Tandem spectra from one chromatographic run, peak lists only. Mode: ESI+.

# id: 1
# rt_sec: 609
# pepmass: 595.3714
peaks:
(595.372, 100%)
(476.337, 7%)
(452.272, 8%)
(332.263, 6%)
(327.216, 10%)
(323.249, 12%)
(320.221, 16%)
(319.219, 86%)
(317.205, 10%)
(301.138, 38%)
(299.193, 7%)
(285.013, 7%)
(153.103, 7%)
(141.095, 6%)
//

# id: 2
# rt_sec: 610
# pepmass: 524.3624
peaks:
(524.367, 12%)
(522.313, 7%)
(354.294, 7%)
(342.300, 14%)
(341.303, 21%)
(328.291, 6%)
(275.148, 9%)
(257.136, 10%)
(239.126, 8%)
(184.071, 100%)
(155.011, 6%)
(124.997, 7%)
(104.106, 26%)
(98.986, 6%)
//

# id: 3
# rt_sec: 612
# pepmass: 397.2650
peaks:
(397.268, 100%)
(359.293, 44%)
(323.266, 29%)
(245.228, 21%)
(163.145, 21%)
(163.112, 23%)
(161.127, 20%)
(149.132, 34%)
(145.099, 22%)
(135.117, 80%)
(135.079, 33%)
(121.099, 32%)
(119.084, 30%)
(107.085, 30%)
//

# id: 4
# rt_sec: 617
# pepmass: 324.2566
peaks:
(275.155, 78%)
(269.224, 58%)
(257.142, 100%)
(247.243, 57%)
(213.151, 60%)
(201.162, 62%)
(199.147, 56%)
(173.130, 62%)
(153.129, 76%)
(149.130, 50%)
(145.097, 75%)
(128.061, 76%)
(107.086, 60%)
(97.064, 97%)
//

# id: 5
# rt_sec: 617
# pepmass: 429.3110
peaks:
(429.312, 100%)
(324.321, 10%)
(271.200, 19%)
(253.187, 10%)
(205.120, 13%)
(201.161, 8%)
(191.102, 12%)
(166.055, 9%)
(165.089, 34%)
(161.128, 10%)
(151.075, 32%)
(149.094, 23%)
(149.025, 8%)
(145.101, 8%)
//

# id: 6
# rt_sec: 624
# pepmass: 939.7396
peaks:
(643.476, 2%)
(642.483, 2%)
(641.481, 8%)
(640.622, 1%)
(640.481, 41%)
(639.479, 100%)
(376.239, 3%)
(375.237, 16%)
(359.228, 1%)
(358.230, 8%)
(357.226, 36%)
(340.220, 4%)
(339.216, 19%)
(321.205, 2%)
//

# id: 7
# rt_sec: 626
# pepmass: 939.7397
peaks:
(643.478, 3%)
(642.486, 1%)
(641.484, 10%)
(640.481, 45%)
(639.479, 100%)
(376.240, 3%)
(375.236, 18%)
(359.224, 1%)
(358.229, 10%)
(357.227, 39%)
(340.218, 5%)
(339.216, 21%)
(321.204, 2%)
//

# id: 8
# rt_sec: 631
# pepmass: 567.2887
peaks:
(567.289, 100%)
(565.370, 1%)
(565.243, 2%)
(552.264, 2%)
(551.259, 2%)
(549.259, 2%)
(538.247, 3%)
(537.241, 11%)
(509.267, 2%)
(508.273, 4%)
(494.258, 3%)
(479.228, 2%)
(435.250, 1%)
(266.161, 1%)
//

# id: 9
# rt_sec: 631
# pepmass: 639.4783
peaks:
(639.478, 21%)
(376.239, 17%)
(375.236, 44%)
(373.223, 29%)
(358.227, 30%)
(357.226, 100%)
(355.211, 24%)
(343.216, 70%)
(341.207, 18%)
(340.218, 20%)
(339.216, 95%)
(323.246, 17%)
(321.236, 16%)
(321.204, 19%)
//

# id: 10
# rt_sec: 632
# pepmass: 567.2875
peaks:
(567.289, 100%)
(565.232, 1%)
(552.267, 2%)
(540.257, 2%)
(538.244, 4%)
(537.241, 12%)
(524.266, 1%)
(523.229, 2%)
(509.278, 2%)
(509.254, 2%)
(508.280, 3%)
(493.247, 2%)
(479.237, 2%)
(283.117, 2%)
//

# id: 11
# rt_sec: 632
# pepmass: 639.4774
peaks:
(639.477, 24%)
(376.244, 12%)
(375.236, 48%)
(373.223, 22%)
(358.228, 22%)
(357.226, 100%)
(355.210, 31%)
(344.220, 11%)
(343.217, 54%)
(341.211, 23%)
(340.219, 33%)
(339.215, 73%)
(321.227, 18%)
(321.206, 24%)
//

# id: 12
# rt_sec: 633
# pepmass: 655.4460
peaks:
(655.447, 15%)
(373.184, 36%)
(371.181, 49%)
(357.185, 20%)
(356.189, 26%)
(355.187, 100%)
(354.182, 17%)
(353.176, 28%)
(339.177, 36%)
(337.176, 74%)
(336.171, 63%)
(335.164, 14%)
(299.111, 20%)
(199.022, 15%)
//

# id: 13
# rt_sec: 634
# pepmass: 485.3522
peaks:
(485.351, 100%)
(322.273, 13%)
(321.269, 47%)
(313.269, 8%)
(264.161, 4%)
(253.203, 4%)
(229.048, 4%)
(221.161, 4%)
(203.176, 4%)
(199.147, 4%)
(186.055, 6%)
(155.006, 7%)
(141.067, 4%)
(121.102, 4%)
//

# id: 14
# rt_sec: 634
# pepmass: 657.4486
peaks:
(375.183, 15%)
(373.184, 39%)
(357.189, 24%)
(356.193, 32%)
(355.186, 100%)
(339.178, 28%)
(338.178, 23%)
(337.176, 80%)
(336.169, 34%)
(301.106, 14%)
(299.111, 34%)
(271.078, 20%)
(199.026, 16%)
(185.010, 25%)
//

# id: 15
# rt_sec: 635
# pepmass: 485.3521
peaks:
(485.352, 100%)
(483.299, 5%)
(322.276, 15%)
(321.273, 33%)
(313.268, 11%)
(189.089, 4%)
(186.062, 6%)
(163.139, 4%)
(162.830, 4%)
(155.009, 13%)
(105.071, 4%)
(102.945, 4%)
(97.069, 4%)
(79.967, 4%)
//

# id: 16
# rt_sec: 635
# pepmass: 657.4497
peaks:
(657.454, 14%)
(373.184, 22%)
(357.187, 25%)
(356.190, 15%)
(355.187, 100%)
(341.175, 16%)
(339.177, 27%)
(338.180, 19%)
(337.178, 62%)
(336.171, 32%)
(335.163, 14%)
(299.113, 21%)
(271.080, 16%)
(199.023, 13%)
//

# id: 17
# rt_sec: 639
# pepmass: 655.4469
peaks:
(653.427, 19%)
(375.181, 37%)
(374.187, 28%)
(373.184, 99%)
(372.184, 39%)
(371.183, 100%)
(355.178, 60%)
(354.178, 20%)
(353.174, 27%)
(337.174, 32%)
(336.169, 25%)
(299.111, 25%)
(271.080, 39%)
(215.056, 32%)
//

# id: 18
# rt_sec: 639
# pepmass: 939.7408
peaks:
(641.462, 3%)
(640.469, 2%)
(639.468, 5%)
(638.464, 7%)
(637.461, 18%)
(636.453, 15%)
(635.448, 14%)
(373.221, 6%)
(356.212, 4%)
(355.210, 12%)
(345.222, 3%)
(344.221, 18%)
(343.218, 100%)
(337.200, 5%)
//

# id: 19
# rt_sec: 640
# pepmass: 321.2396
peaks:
(321.235, 100%)
(305.236, 4%)
(287.232, 4%)
(247.235, 4%)
(201.161, 5%)
(173.132, 6%)
(167.142, 7%)
(165.087, 5%)
(163.145, 4%)
(159.116, 4%)
(147.120, 4%)
(145.100, 5%)
(121.102, 4%)
(107.084, 4%)
//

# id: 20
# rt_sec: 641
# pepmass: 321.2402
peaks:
(287.238, 100%)
(269.217, 67%)
(199.144, 52%)
(181.084, 51%)
(179.072, 53%)
(162.134, 91%)
(159.116, 55%)
(156.071, 51%)
(148.118, 54%)
(145.098, 51%)
(123.117, 84%)
(123.085, 51%)
(121.097, 72%)
(103.052, 63%)
//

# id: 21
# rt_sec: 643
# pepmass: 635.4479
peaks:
(635.449, 29%)
(375.235, 8%)
(374.222, 6%)
(373.222, 34%)
(356.217, 17%)
(355.211, 73%)
(339.213, 8%)
(339.205, 10%)
(339.152, 6%)
(338.210, 23%)
(337.205, 100%)
(335.121, 6%)
(321.234, 21%)
(299.254, 7%)
//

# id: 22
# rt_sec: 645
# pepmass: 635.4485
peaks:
(635.456, 30%)
(633.331, 12%)
(374.219, 9%)
(373.221, 42%)
(356.215, 17%)
(355.210, 87%)
(340.292, 7%)
(339.207, 12%)
(338.208, 18%)
(337.204, 100%)
(336.271, 8%)
(335.119, 9%)
(321.233, 21%)
(299.260, 7%)
//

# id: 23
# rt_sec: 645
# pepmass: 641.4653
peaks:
(639.347, 4%)
(621.461, 3%)
(345.232, 10%)
(344.221, 33%)
(343.277, 4%)
(343.218, 100%)
(341.664, 3%)
(341.186, 3%)
(321.234, 12%)
(311.664, 3%)
(299.251, 5%)
(283.152, 3%)
(253.245, 4%)
(135.113, 3%)
//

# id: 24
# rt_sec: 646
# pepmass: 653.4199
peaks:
(653.421, 24%)
(651.419, 15%)
(391.192, 16%)
(375.180, 25%)
(374.185, 16%)
(373.184, 65%)
(372.186, 43%)
(371.184, 100%)
(355.174, 36%)
(353.172, 52%)
(352.166, 18%)
(299.110, 13%)
(271.081, 25%)
(215.055, 27%)
//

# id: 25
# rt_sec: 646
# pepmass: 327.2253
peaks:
(327.225, 100%)
(325.137, 5%)
(314.220, 6%)
(276.111, 6%)
(253.143, 5%)
(208.055, 6%)
(203.029, 5%)
(189.120, 7%)
(169.047, 6%)
(167.987, 6%)
(157.104, 6%)
(126.096, 5%)
(95.086, 11%)
(65.010, 6%)
//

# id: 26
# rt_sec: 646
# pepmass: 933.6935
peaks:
(639.438, 1%)
(638.453, 2%)
(637.453, 10%)
(636.450, 44%)
(635.448, 100%)
(374.224, 3%)
(373.221, 13%)
(357.218, 1%)
(356.216, 5%)
(355.211, 23%)
(343.216, 2%)
(338.203, 3%)
(337.201, 9%)
//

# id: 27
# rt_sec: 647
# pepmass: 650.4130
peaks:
(650.412, 9%)
(391.201, 12%)
(373.182, 38%)
(372.186, 19%)
(371.184, 100%)
(370.185, 21%)
(355.171, 20%)
(354.177, 10%)
(353.173, 34%)
(352.167, 24%)
(350.150, 15%)
(334.154, 11%)
(271.080, 15%)
(215.055, 18%)
//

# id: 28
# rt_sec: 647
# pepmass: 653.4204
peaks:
(653.417, 23%)
(651.418, 15%)
(391.196, 13%)
(375.179, 26%)
(374.186, 15%)
(373.184, 54%)
(372.186, 26%)
(371.183, 100%)
(355.173, 32%)
(353.172, 38%)
(352.166, 17%)
(299.108, 17%)
(271.080, 23%)
(215.055, 24%)
//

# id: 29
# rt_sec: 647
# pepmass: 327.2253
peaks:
(327.224, 100%)
(282.279, 6%)
(258.068, 6%)
(214.094, 8%)
(212.202, 6%)
(186.081, 6%)
(173.134, 7%)
(166.016, 6%)
(165.131, 6%)
(155.045, 8%)
(143.085, 6%)
(135.116, 6%)
(97.099, 6%)
(95.092, 6%)
//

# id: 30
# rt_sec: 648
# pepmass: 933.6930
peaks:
(638.457, 3%)
(637.453, 10%)
(636.451, 47%)
(635.448, 100%)
(374.224, 3%)
(373.221, 11%)
(356.214, 3%)
(355.210, 22%)
(343.221, 2%)
(338.203, 2%)
(337.200, 10%)
//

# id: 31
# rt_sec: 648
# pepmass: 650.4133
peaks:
(650.415, 9%)
(373.184, 38%)
(372.186, 18%)
(371.182, 100%)
(370.186, 27%)
(355.174, 18%)
(354.175, 11%)
(353.171, 47%)
(352.168, 30%)
(350.151, 12%)
(334.155, 13%)
(299.110, 10%)
(271.080, 15%)
(215.056, 10%)
//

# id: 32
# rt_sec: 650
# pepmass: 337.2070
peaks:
(253.127, 68%)
(245.231, 77%)
(237.132, 62%)
(223.160, 68%)
(217.106, 73%)
(217.065, 67%)
(199.114, 75%)
(199.070, 60%)
(165.128, 77%)
(142.134, 72%)
(141.127, 100%)
(128.149, 82%)
(105.067, 61%)
(104.963, 62%)
//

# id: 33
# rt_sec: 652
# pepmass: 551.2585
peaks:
(551.258, 100%)
(537.238, 4%)
(536.232, 6%)
(525.267, 4%)
(524.267, 16%)
(523.265, 42%)
(522.257, 3%)
(508.237, 4%)
(507.223, 3%)
(496.271, 5%)
(495.270, 9%)
(478.222, 3%)
(463.205, 4%)
(451.246, 8%)
//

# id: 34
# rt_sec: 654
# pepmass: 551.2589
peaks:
(551.259, 100%)
(536.233, 5%)
(524.268, 14%)
(523.264, 40%)
(522.254, 2%)
(508.243, 3%)
(507.233, 2%)
(496.272, 4%)
(495.269, 12%)
(478.231, 2%)
(451.243, 7%)
(450.236, 3%)
(449.229, 2%)
(423.246, 5%)
//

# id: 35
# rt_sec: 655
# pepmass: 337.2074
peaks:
(245.251, 33%)
(245.220, 30%)
(225.077, 28%)
(215.086, 29%)
(203.031, 100%)
(195.001, 28%)
(179.077, 31%)
(172.111, 33%)
(155.072, 33%)
(147.118, 38%)
(141.133, 32%)
(137.154, 31%)
(119.022, 29%)
(109.102, 48%)
//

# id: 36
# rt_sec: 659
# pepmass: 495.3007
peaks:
(373.221, 22%)
(355.217, 29%)
(337.199, 13%)
(325.274, 10%)
(229.042, 18%)
(221.128, 11%)
(215.180, 11%)
(197.136, 9%)
(173.020, 17%)
(156.013, 18%)
(155.008, 100%)
(133.097, 10%)
(107.092, 11%)
(98.986, 31%)
//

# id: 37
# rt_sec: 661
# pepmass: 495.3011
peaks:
(373.224, 15%)
(355.207, 15%)
(350.093, 9%)
(327.274, 11%)
(269.222, 9%)
(229.047, 12%)
(195.106, 9%)
(173.023, 22%)
(155.008, 100%)
(149.091, 9%)
(109.100, 8%)
(98.985, 37%)
(95.084, 8%)
(92.058, 8%)
//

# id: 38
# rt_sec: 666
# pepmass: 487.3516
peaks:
(487.356, 100%)
(485.360, 12%)
(469.211, 10%)
(371.966, 10%)
(321.279, 15%)
(311.189, 12%)
(225.196, 10%)
(155.110, 10%)
(155.009, 9%)
(151.074, 10%)
(145.095, 10%)
(136.120, 9%)
(131.083, 16%)
(116.928, 10%)
//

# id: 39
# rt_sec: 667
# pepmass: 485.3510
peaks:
(485.350, 100%)
(427.228, 39%)
(376.454, 43%)
(337.194, 39%)
(321.271, 42%)
(229.076, 40%)
(205.184, 39%)
(186.117, 42%)
(182.197, 44%)
(169.094, 38%)
(165.093, 40%)
(147.123, 75%)
(133.087, 46%)
(125.965, 39%)
//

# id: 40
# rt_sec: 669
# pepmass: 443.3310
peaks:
(443.326, 100%)
(409.310, 7%)
(365.258, 8%)
(314.266, 8%)
(313.263, 13%)
(295.092, 8%)
(204.183, 9%)
(203.171, 12%)
(165.089, 31%)
(163.082, 8%)
(153.128, 8%)
(149.128, 11%)
(149.099, 10%)
(135.141, 7%)
//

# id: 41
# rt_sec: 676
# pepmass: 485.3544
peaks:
(485.354, 100%)
(483.322, 5%)
(482.353, 5%)
(447.446, 5%)
(413.329, 4%)
(321.277, 9%)
(256.949, 5%)
(225.190, 4%)
(183.124, 4%)
(179.170, 5%)
(163.150, 6%)
(155.009, 5%)
(123.086, 5%)
(55.964, 4%)
//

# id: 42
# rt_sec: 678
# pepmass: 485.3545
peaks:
(485.356, 100%)
(483.376, 7%)
(483.312, 7%)
(482.354, 6%)
(321.271, 12%)
(301.140, 6%)
(285.179, 6%)
(188.039, 6%)
(165.089, 8%)
(160.120, 8%)
(157.082, 6%)
(155.011, 10%)
(139.035, 5%)
(135.111, 6%)
//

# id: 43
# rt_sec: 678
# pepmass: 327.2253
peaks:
(327.225, 100%)
(325.204, 11%)
(304.186, 11%)
(289.240, 10%)
(285.174, 14%)
(279.913, 9%)
(227.098, 9%)
(217.895, 9%)
(177.165, 9%)
(133.988, 10%)
(123.114, 10%)
(122.104, 12%)
(121.102, 15%)
(118.088, 9%)
//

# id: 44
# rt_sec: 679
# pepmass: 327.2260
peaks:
(327.227, 100%)
(325.212, 25%)
(304.221, 10%)
(301.033, 11%)
(296.135, 10%)
(290.999, 10%)
(267.152, 26%)
(261.886, 10%)
(249.259, 11%)
(205.187, 12%)
(178.116, 10%)
(162.139, 10%)
(130.049, 10%)
(109.101, 11%)
//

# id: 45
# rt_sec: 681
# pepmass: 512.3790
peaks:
(369.353, 20%)
(341.298, 29%)
(243.209, 14%)
(182.120, 11%)
(180.097, 14%)
(173.024, 11%)
(163.144, 17%)
(159.116, 14%)
(155.010, 28%)
(150.134, 15%)
(147.113, 16%)
(142.026, 100%)
(125.061, 11%)
(123.115, 14%)
//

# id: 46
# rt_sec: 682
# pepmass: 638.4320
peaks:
(638.432, 100%)
(620.428, 4%)
(568.405, 3%)
(508.376, 3%)
(507.378, 8%)
(479.378, 3%)
(343.220, 3%)
(327.222, 3%)
(321.239, 4%)
(307.216, 2%)
(253.088, 2%)
(182.078, 4%)
(182.040, 37%)
(126.052, 3%)
//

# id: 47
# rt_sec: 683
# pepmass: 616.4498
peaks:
(321.234, 47%)
(238.142, 46%)
(203.177, 37%)
(175.146, 38%)
(163.145, 41%)
(149.131, 100%)
(149.094, 52%)
(147.115, 38%)
(145.100, 38%)
(135.115, 58%)
(133.100, 56%)
(121.101, 54%)
(107.085, 55%)
(105.068, 35%)
//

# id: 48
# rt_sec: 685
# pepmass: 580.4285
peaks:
(537.282, 49%)
(536.266, 59%)
(535.262, 100%)
(474.297, 12%)
(327.218, 12%)
(323.257, 12%)
(321.187, 12%)
(304.179, 21%)
(303.180, 12%)
(301.147, 17%)
(297.184, 12%)
(267.163, 14%)
(192.966, 12%)
(137.131, 23%)
//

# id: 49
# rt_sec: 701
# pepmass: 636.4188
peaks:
(636.418, 100%)
(634.471, 12%)
(634.317, 13%)
(633.438, 17%)
(506.355, 12%)
(477.370, 15%)
(351.243, 20%)
(349.264, 14%)
(333.230, 15%)
(321.233, 11%)
(311.147, 14%)
(289.046, 12%)
(198.027, 12%)
(182.039, 32%)
//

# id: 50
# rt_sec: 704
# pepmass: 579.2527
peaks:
(537.275, 11%)
(536.268, 49%)
(535.355, 4%)
(535.263, 100%)
(534.460, 4%)
(518.253, 4%)
(507.269, 6%)
(506.230, 6%)
(501.367, 3%)
(489.264, 4%)
(464.276, 3%)
(461.217, 5%)
(447.209, 3%)
(293.184, 4%)
//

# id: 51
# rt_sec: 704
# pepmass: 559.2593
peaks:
(559.261, 100%)
(516.287, 27%)
(515.271, 28%)
(504.245, 27%)
(473.258, 27%)
(442.126, 27%)
(399.290, 34%)
(293.189, 30%)
(281.159, 26%)
(251.192, 27%)
(207.217, 26%)
(165.124, 29%)
(140.069, 42%)
(123.115, 32%)
//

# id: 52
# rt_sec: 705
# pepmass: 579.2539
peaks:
(538.275, 3%)
(537.274, 17%)
(536.266, 41%)
(535.263, 100%)
(520.232, 4%)
(518.259, 3%)
(517.257, 6%)
(507.268, 5%)
(506.223, 6%)
(489.263, 7%)
(463.239, 3%)
(461.230, 3%)
(447.211, 4%)
(434.206, 3%)
//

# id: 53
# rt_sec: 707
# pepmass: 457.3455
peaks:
(457.341, 100%)
(412.359, 21%)
(411.355, 12%)
(393.315, 12%)
(372.051, 12%)
(361.199, 13%)
(344.427, 12%)
(327.256, 15%)
(281.238, 12%)
(255.263, 13%)
(203.173, 13%)
(175.147, 15%)
(165.090, 31%)
(159.003, 12%)
//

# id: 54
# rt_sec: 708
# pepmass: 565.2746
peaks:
(565.275, 100%)
(563.410, 7%)
(563.324, 7%)
(563.261, 29%)
(537.260, 11%)
(535.239, 8%)
(534.255, 8%)
(533.251, 8%)
(508.222, 12%)
(507.239, 10%)
(505.248, 7%)
(504.250, 6%)
(317.202, 7%)
(270.926, 6%)
//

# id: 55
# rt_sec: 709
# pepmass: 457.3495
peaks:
(457.343, 100%)
(283.159, 17%)
(231.211, 14%)
(217.200, 19%)
(203.177, 33%)
(183.006, 17%)
(167.110, 15%)
(163.145, 37%)
(162.018, 23%)
(149.127, 22%)
(135.117, 16%)
(122.109, 14%)
(119.090, 14%)
(107.087, 33%)
//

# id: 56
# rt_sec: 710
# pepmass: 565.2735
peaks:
(565.273, 100%)
(563.386, 8%)
(563.259, 22%)
(538.296, 5%)
(535.238, 6%)
(533.259, 6%)
(507.217, 9%)
(493.310, 6%)
(464.303, 5%)
(399.672, 6%)
(320.207, 5%)
(317.193, 9%)
(299.188, 7%)
(226.152, 6%)
//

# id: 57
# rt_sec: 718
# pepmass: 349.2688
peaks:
(349.269, 20%)
(294.687, 5%)
(293.208, 6%)
(289.244, 4%)
(238.117, 5%)
(189.163, 6%)
(180.145, 18%)
(179.141, 100%)
(149.092, 5%)
(135.076, 4%)
(129.972, 3%)
(123.081, 20%)
(105.072, 4%)
(96.044, 3%)
//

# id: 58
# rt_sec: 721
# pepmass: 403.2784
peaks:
(403.276, 100%)
(371.252, 36%)
(338.141, 12%)
(319.209, 13%)
(282.126, 12%)
(263.094, 13%)
(203.038, 12%)
(190.128, 12%)
(175.105, 12%)
(173.127, 11%)
(148.016, 11%)
(133.060, 19%)
(125.017, 17%)
(115.075, 12%)
//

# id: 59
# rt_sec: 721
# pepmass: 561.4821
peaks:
(561.480, 100%)
(559.385, 26%)
(543.476, 34%)
(525.458, 17%)
(293.244, 21%)
(279.227, 18%)
(245.224, 19%)
(179.178, 17%)
(161.132, 23%)
(149.132, 18%)
(133.100, 15%)
(124.119, 16%)
(109.101, 31%)
(95.086, 19%)
//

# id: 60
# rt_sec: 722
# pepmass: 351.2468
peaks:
(351.247, 16%)
(349.268, 62%)
(331.255, 16%)
(309.211, 16%)
(294.212, 28%)
(293.205, 78%)
(180.144, 19%)
(179.140, 100%)
(165.123, 18%)
(151.110, 78%)
(137.094, 35%)
(123.079, 100%)
(109.065, 26%)
(96.087, 20%)
//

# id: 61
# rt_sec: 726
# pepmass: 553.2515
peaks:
(553.250, 100%)
(551.388, 21%)
(551.261, 29%)
(523.264, 26%)
(490.224, 10%)
(456.345, 9%)
(455.359, 10%)
(451.244, 10%)
(435.225, 9%)
(362.052, 10%)
(345.191, 9%)
(225.147, 9%)
(199.159, 9%)
(119.086, 9%)
//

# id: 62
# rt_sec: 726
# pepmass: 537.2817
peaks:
(537.282, 100%)
(535.401, 17%)
(535.388, 13%)
(535.376, 13%)
(535.293, 40%)
(522.255, 11%)
(510.285, 31%)
(509.286, 36%)
(455.347, 11%)
(447.214, 14%)
(437.263, 14%)
(422.289, 11%)
(311.218, 11%)
(142.025, 11%)
//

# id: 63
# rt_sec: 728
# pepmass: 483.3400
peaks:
(483.340, 100%)
(481.360, 21%)
(481.211, 23%)
(474.818, 19%)
(465.331, 42%)
(303.940, 17%)
(272.179, 18%)
(268.962, 21%)
(181.124, 17%)
(145.136, 19%)
(142.853, 22%)
(134.920, 17%)
(126.068, 20%)
(109.099, 18%)
//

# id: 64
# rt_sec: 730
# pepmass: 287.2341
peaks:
(287.233, 100%)
(285.211, 19%)
(229.159, 17%)
(191.146, 19%)
(165.128, 16%)
(163.144, 19%)
(161.129, 20%)
(151.108, 17%)
(135.082, 38%)
(133.100, 16%)
(131.082, 17%)
(123.116, 15%)
(123.081, 15%)
(116.973, 17%)
//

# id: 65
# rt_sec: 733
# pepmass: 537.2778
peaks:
(537.276, 100%)
(535.395, 22%)
(535.266, 71%)
(521.242, 25%)
(509.283, 53%)
(507.260, 21%)
(463.285, 26%)
(449.261, 18%)
(437.309, 19%)
(311.212, 42%)
(249.237, 18%)
(223.164, 18%)
(177.165, 19%)
(95.085, 25%)
//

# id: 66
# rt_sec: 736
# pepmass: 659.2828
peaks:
(659.281, 100%)
(657.407, 7%)
(639.302, 8%)
(583.240, 7%)
(582.242, 7%)
(377.172, 6%)
(344.224, 9%)
(337.026, 5%)
(335.254, 24%)
(314.164, 6%)
(305.265, 5%)
(149.094, 7%)
(148.120, 6%)
(147.119, 8%)
//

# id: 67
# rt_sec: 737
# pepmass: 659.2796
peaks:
(659.279, 100%)
(582.241, 7%)
(391.160, 9%)
(360.174, 8%)
(355.247, 9%)
(348.283, 8%)
(335.255, 8%)
(237.109, 7%)
(234.119, 9%)
(213.084, 6%)
(193.061, 7%)
(153.023, 7%)
(145.100, 10%)
(111.113, 7%)
//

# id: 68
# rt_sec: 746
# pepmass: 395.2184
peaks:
(313.164, 35%)
(199.026, 45%)
(199.000, 40%)
(189.004, 100%)
(187.025, 49%)
(185.009, 43%)
(184.985, 49%)
(176.985, 52%)
(174.990, 81%)
(173.010, 94%)
(170.993, 76%)
(158.994, 98%)
(156.979, 50%)
(130.999, 41%)
//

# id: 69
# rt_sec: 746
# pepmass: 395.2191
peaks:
(331.174, 32%)
(313.165, 43%)
(199.024, 50%)
(189.005, 93%)
(185.010, 57%)
(184.984, 84%)
(181.051, 42%)
(174.991, 100%)
(173.009, 92%)
(170.994, 75%)
(167.035, 46%)
(158.994, 74%)
(156.980, 37%)
(130.999, 44%)
//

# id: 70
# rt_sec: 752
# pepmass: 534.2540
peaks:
(534.257, 13%)
(510.289, 17%)
(509.287, 100%)
(508.248, 42%)
(507.271, 73%)
(506.226, 16%)
(463.246, 20%)
(461.229, 13%)
(449.230, 47%)
(447.214, 32%)
(437.266, 42%)
(436.256, 26%)
(435.248, 39%)
(434.242, 13%)
//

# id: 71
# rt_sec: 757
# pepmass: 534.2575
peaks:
(510.288, 15%)
(509.287, 100%)
(508.248, 33%)
(507.270, 53%)
(506.227, 15%)
(465.298, 12%)
(463.247, 22%)
(461.230, 12%)
(449.229, 53%)
(447.213, 27%)
(437.265, 42%)
(436.255, 20%)
(435.248, 36%)
(433.198, 13%)
//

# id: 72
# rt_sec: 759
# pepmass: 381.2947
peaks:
(213.039, 37%)
(201.019, 35%)
(199.023, 63%)
(195.067, 31%)
(191.001, 34%)
(189.005, 81%)
(187.004, 40%)
(185.009, 100%)
(181.050, 51%)
(176.984, 39%)
(174.989, 75%)
(170.994, 76%)
(167.036, 44%)
(130.999, 39%)
//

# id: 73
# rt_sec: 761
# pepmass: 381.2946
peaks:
(203.021, 44%)
(199.025, 81%)
(199.001, 52%)
(191.000, 66%)
(189.003, 90%)
(187.004, 50%)
(185.010, 100%)
(184.984, 45%)
(181.051, 44%)
(174.989, 62%)
(170.994, 95%)
(167.035, 47%)
(153.020, 61%)
(142.999, 62%)
//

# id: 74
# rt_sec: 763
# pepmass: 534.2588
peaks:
(534.259, 15%)
(509.286, 100%)
(508.248, 43%)
(507.272, 66%)
(506.226, 16%)
(463.270, 16%)
(463.246, 25%)
(461.228, 15%)
(449.231, 62%)
(448.220, 14%)
(447.217, 37%)
(437.267, 42%)
(436.257, 19%)
(435.249, 41%)
//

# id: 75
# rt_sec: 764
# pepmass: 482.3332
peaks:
(482.334, 100%)
(403.075, 22%)
(401.071, 15%)
(319.260, 44%)
(310.950, 17%)
(309.945, 18%)
(288.955, 17%)
(276.943, 18%)
(266.936, 16%)
(255.233, 15%)
(248.950, 16%)
(193.050, 17%)
(186.060, 16%)
(169.020, 18%)
//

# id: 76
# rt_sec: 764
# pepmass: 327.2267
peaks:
(327.228, 100%)
(325.206, 12%)
(266.108, 9%)
(245.876, 12%)
(228.891, 12%)
(205.197, 10%)
(176.976, 10%)
(165.169, 9%)
(149.129, 16%)
(147.020, 9%)
(139.108, 11%)
(135.119, 21%)
(109.103, 14%)
(101.060, 9%)
//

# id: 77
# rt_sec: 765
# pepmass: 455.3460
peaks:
(455.341, 46%)
(305.271, 13%)
(263.976, 12%)
(261.262, 15%)
(231.139, 13%)
(219.141, 15%)
(205.123, 35%)
(203.107, 14%)
(191.108, 13%)
(179.110, 12%)
(177.128, 15%)
(173.064, 20%)
(172.048, 22%)
(165.089, 100%)
//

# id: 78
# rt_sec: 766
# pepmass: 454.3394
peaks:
(454.336, 100%)
(367.169, 11%)
(338.180, 11%)
(332.978, 14%)
(313.243, 11%)
(306.282, 12%)
(305.284, 16%)
(211.101, 12%)
(187.036, 17%)
(184.208, 15%)
(172.048, 33%)
(165.088, 16%)
(136.089, 12%)
(112.999, 11%)
//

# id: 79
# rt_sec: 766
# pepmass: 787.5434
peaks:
(787.543, 100%)
(698.505, 6%)
(486.262, 5%)
(416.283, 6%)
(415.269, 6%)
(395.255, 20%)
(358.890, 6%)
(344.183, 6%)
(327.283, 5%)
(275.153, 6%)
(236.027, 5%)
(184.071, 8%)
(169.149, 5%)
(95.085, 11%)
//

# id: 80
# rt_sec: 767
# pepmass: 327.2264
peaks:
(327.225, 100%)
(325.212, 24%)
(303.203, 11%)
(248.246, 14%)
(247.030, 12%)
(245.880, 19%)
(238.879, 12%)
(233.899, 22%)
(210.899, 12%)
(202.867, 11%)
(172.007, 14%)
(169.102, 25%)
(115.962, 13%)
(110.102, 11%)
//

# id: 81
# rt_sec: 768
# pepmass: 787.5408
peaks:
(787.541, 100%)
(693.470, 8%)
(664.984, 7%)
(596.425, 8%)
(536.277, 8%)
(534.536, 9%)
(483.348, 7%)
(435.068, 7%)
(404.192, 7%)
(311.199, 7%)
(268.135, 7%)
(184.072, 10%)
(150.000, 7%)
(134.095, 7%)
//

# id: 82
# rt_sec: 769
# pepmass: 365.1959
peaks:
(207.064, 20%)
(199.023, 22%)
(189.004, 32%)
(185.007, 56%)
(184.982, 26%)
(181.022, 22%)
(171.029, 20%)
(170.995, 17%)
(154.997, 31%)
(153.015, 21%)
(150.026, 18%)
(149.023, 100%)
(143.000, 23%)
(131.003, 22%)
//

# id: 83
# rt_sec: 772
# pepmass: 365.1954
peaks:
(295.116, 29%)
(211.019, 21%)
(197.010, 21%)
(195.066, 35%)
(188.999, 47%)
(185.009, 45%)
(174.989, 38%)
(171.026, 31%)
(169.012, 33%)
(167.036, 21%)
(167.007, 24%)
(157.011, 26%)
(153.018, 23%)
(149.022, 100%)
//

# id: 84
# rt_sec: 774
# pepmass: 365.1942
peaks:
(201.017, 25%)
(199.026, 25%)
(198.999, 20%)
(189.005, 51%)
(186.993, 19%)
(185.009, 32%)
(176.987, 31%)
(174.988, 51%)
(170.992, 28%)
(169.012, 16%)
(157.017, 19%)
(156.976, 19%)
(149.021, 100%)
(140.989, 25%)
//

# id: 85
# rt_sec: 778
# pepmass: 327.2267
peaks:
(327.225, 100%)
(263.043, 10%)
(261.894, 14%)
(243.886, 11%)
(240.867, 13%)
(238.880, 12%)
(233.894, 17%)
(231.866, 10%)
(223.869, 11%)
(220.868, 10%)
(215.882, 23%)
(179.139, 9%)
(105.068, 14%)
(93.925, 10%)
//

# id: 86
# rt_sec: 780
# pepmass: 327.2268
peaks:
(327.225, 100%)
(325.203, 12%)
(279.904, 13%)
(238.880, 15%)
(235.891, 20%)
(233.896, 18%)
(221.869, 11%)
(217.886, 12%)
(215.887, 15%)
(202.870, 14%)
(194.866, 21%)
(184.087, 11%)
(151.869, 11%)
(117.954, 13%)
//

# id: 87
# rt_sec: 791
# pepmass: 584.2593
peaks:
(584.258, 7%)
(301.149, 8%)
(300.140, 20%)
(299.138, 100%)
(297.120, 6%)
(288.143, 3%)
(287.133, 6%)
(286.130, 30%)
(285.122, 2%)
(271.141, 4%)
(269.103, 5%)
(227.115, 5%)
(213.099, 2%)
(211.086, 3%)
//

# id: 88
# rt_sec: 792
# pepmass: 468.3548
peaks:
(468.352, 100%)
(466.308, 9%)
(399.221, 9%)
(380.207, 9%)
(305.281, 11%)
(213.047, 9%)
(197.061, 9%)
(187.007, 9%)
(186.063, 26%)
(184.892, 9%)
(169.025, 13%)
(160.986, 9%)
(147.013, 9%)
(93.074, 9%)
//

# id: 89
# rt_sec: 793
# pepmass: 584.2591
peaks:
(584.258, 7%)
(301.152, 6%)
(300.140, 18%)
(299.137, 100%)
(298.124, 2%)
(297.120, 7%)
(288.143, 3%)
(287.132, 5%)
(286.129, 25%)
(271.142, 3%)
(271.106, 3%)
(269.101, 2%)
(227.117, 5%)
(211.084, 2%)
//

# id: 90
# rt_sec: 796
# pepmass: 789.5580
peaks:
(789.557, 100%)
(787.557, 5%)
(786.514, 3%)
(571.716, 3%)
(568.233, 4%)
(417.054, 4%)
(416.288, 4%)
(415.276, 9%)
(397.277, 9%)
(357.278, 3%)
(346.053, 3%)
(277.072, 3%)
(184.095, 3%)
(184.071, 5%)
//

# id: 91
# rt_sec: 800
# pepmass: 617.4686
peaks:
(617.468, 100%)
(615.454, 60%)
(615.390, 16%)
(451.288, 19%)
(391.258, 14%)
(337.238, 29%)
(324.194, 22%)
(320.234, 22%)
(317.209, 16%)
(317.187, 15%)
(217.163, 20%)
(193.075, 16%)
(180.910, 14%)
(165.094, 20%)
//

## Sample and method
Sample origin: Homo sapiens
Instrument: maXis
Study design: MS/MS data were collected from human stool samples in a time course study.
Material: stool
Method: maXis instrument, MS/MS
Title: Human Stool Study from Human Stool
Tags: Human, Time Course, Stool
Repository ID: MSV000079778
